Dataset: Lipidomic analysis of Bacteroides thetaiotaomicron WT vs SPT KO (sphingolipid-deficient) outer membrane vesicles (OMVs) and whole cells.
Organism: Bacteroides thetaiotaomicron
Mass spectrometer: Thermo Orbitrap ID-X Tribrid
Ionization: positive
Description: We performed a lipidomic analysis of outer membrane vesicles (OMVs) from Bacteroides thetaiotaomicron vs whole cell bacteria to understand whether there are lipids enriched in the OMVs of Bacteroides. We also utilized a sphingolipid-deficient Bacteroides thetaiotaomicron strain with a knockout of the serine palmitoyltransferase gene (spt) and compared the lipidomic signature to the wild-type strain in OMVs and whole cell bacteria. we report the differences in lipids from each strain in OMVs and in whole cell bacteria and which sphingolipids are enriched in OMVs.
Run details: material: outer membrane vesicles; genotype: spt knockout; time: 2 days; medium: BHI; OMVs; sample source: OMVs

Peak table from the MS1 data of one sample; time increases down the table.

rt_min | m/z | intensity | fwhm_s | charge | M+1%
13.17 | 436.851 | 4.6e4 | 9 | - | -
13.18 | 232.928 | 1.9e5 | 3 | - | -
13.18 | 514.899 | 7.7e4 | 38 | - | -
13.18 | 200.938 | 7.2e4 | 63 | - | -
13.18 | 620.825 | 5.9e4 | 4 | - | -
13.18 | 572.826 | 5.2e4 | 9 | - | -
13.19 | 946.710 | 7.7e4 | 14 | - | -
13.19 | 920.711 | 6.2e4 | 10 | - | -
13.19 | 709.803 | 5.2e4 | 10 | - | -
13.19 | 485.857 | 4.7e4 | 18 | - | -
13.20 | 640.815 | 5.6e4 | 5 | - | -
13.20 | 619.810 | 5.0e4 | 12 | - | -
13.20 | 375.882 | 5.8e4 | 70 | - | -
13.20 | 782.813 | 5.6e4 | 8 | - | -
13.22 | 757.757 | 6.1e4 | 23 | - | -
13.22 | 559.845 | 5.4e4 | 3 | - | -
13.22 | 672.829 | 4.7e4 | 9 | - | -
13.22 | 795.755 | 6.0e4 | 11 | - | -
13.22 | 898.755 | 5.2e4 | 15 | - | -
13.22 | 590.885 | 5.2e4 | 28 | - | -
13.22 | 988.698 | 5.0e4 | 4 | - | -
13.22 | 440.872 | 4.9e4 | 3 | - | -
13.23 | 232.928 | 1.7e5 | 6 | - | -
13.23 | 576.869 | 1.4e5 | 67 | - | -
13.23 | 734.800 | 8.4e4 | 37 | - | -
13.23 | 600.818 | 6.7e4 | 25 | - | -
13.23 | 530.896 | 5.8e4 | 48 | - | -
13.23 | 859.606 | 1.6e5 | 159 | - | -
13.23 | 443.869 | 1.2e5 | 103 | - | -
13.23 | 596.829 | 7.1e4 | 5 | - | -
13.23 | 702.785 | 5.6e4 | 39 | - | -
13.23 | 490.881 | 4.9e4 | 10 | - | -
13.24 | 604.817 | 8.6e4 | 13 | - | -
13.24 | 863.742 | 6.3e4 | 3 | - | -
13.24 | 510.855 | 5.7e4 | 4 | - | -
13.25 | 283.908 | 6.4e4 | 22 | - | -
13.25 | 509.885 | 4.8e4 | 12 | - | -
13.25 | 741.769 | 7.2e4 | 6 | 1 | 64
13.25 | 644.857 | 7.2e4 | 55 | - | -
13.25 | 594.800 | 4.8e4 | 5 | - | -
13.26 | 771.775 | 7.3e4 | 41 | - | -
13.27 | 860.610 | 1.0e5 | 60 | - | -
13.27 | 635.800 | 9.3e4 | 24 | - | -
13.27 | 634.798 | 5.5e4 | 10 | - | -
13.27 | 366.881 | 5.1e4 | 12 | - | -
13.27 | 897.735 | 5.0e4 | 4 | - | -
13.27 | 368.901 | 4.9e4 | 5 | - | -
13.27 | 392.940 | 1.4e5 | 73 | - | -
13.27 | 275.164 | 6.4e4 | 117 | - | -
13.27 | 1006.699 | 5.1e4 | 3 | - | -
13.27 | 512.416 | 5.0e4 | 4 | - | -
13.28 | 456.317 | 1.4e5 | 194 | - | -
13.28 | 638.309 | 5.1e4 | 7 | - | -
13.28 | 980.698 | 4.8e4 | 7 | - | -
13.29 | 612.840 | 9.6e4 | 52 | - | -
13.29 | 699.790 | 7.5e4 | 2 | - | -
13.29 | 1014.696 | 5.5e4 | 4 | - | -
13.29 | 1068.672 | 6.4e4 | 8 | - | -
13.29 | 276.938 | 4.9e4 | 5 | - | -
13.30 | 404.933 | 8.1e4 | 50 | - | -
13.30 | 289.925 | 7.6e4 | 50 | - | -
13.30 | 860.734 | 6.8e4 | 3 | - | -
13.30 | 953.851 | 6.8e4 | 6 | - | -
13.30 | 638.811 | 6.1e4 | 40 | - | -
13.31 | 641.816 | 8.9e4 | 61 | - | -
13.31 | 316.953 | 8.3e4 | 110 | - | -
13.31 | 620.825 | 7.3e4 | 5 | - | -
13.31 | 555.846 | 5.3e4 | 7 | - | -
13.31 | 598.884 | 5.2e4 | 12 | - | -
13.31 | 745.775 | 5.0e4 | 8 | - | -
13.31 | 675.813 | 4.8e4 | 3 | - | -
13.31 | 500.883 | 1.5e5 | 81 | - | -
13.31 | 300.914 | 7.8e4 | 51 | - | -
13.31 | 498.859 | 6.1e4 | 7 | - | -
13.32 | 669.794 | 7.8e4 | 5 | - | -
13.33 | 628.819 | 7.9e4 | 16 | - | -
13.33 | 687.797 | 5.9e4 | 3 | - | -
13.33 | 673.782 | 4.8e4 | 2 | - | -
13.33 | 920.711 | 6.8e4 | 17 | - | -
13.33 | 579.844 | 5.7e4 | 56 | - | -
13.33 | 512.415 | 5.4e4 | 2 | - | -
13.33 | 888.736 | 5.1e4 | 3 | - | -
13.34 | 607.826 | 5.9e4 | 18 | - | -
13.34 | 941.851 | 6.0e4 | 5 | - | -
13.34 | 379.927 | 4.8e4 | 5 | - | -
13.35 | 290.296 | 8.7e4 | 50 | - | -
13.35 | 814.771 | 6.3e4 | 11 | - | -
13.35 | 829.749 | 5.9e4 | 5 | - | -
13.35 | 682.794 | 5.3e4 | 12 | - | -
13.35 | 680.481 | 5.0e4 | 7 | - | -
13.35 | 237.164 | 4.8e4 | 10 | - | -
13.36 | 462.850 | 2.1e5 | 102 | - | -
13.36 | 232.928 | 1.8e5 | 3 | - | -
13.36 | 743.775 | 8.8e4 | 33 | - | -
13.36 | 741.769 | 6.5e4 | 12 | - | -
13.36 | 619.811 | 6.0e4 | 6 | - | -
13.36 | 403.854 | 5.3e4 | 14 | - | -
13.36 | 805.745 | 4.9e4 | 2 | - | -
13.36 | 694.785 | 4.8e4 | 8 | - | -
13.36 | 742.798 | 8.3e4 | 37 | - | -
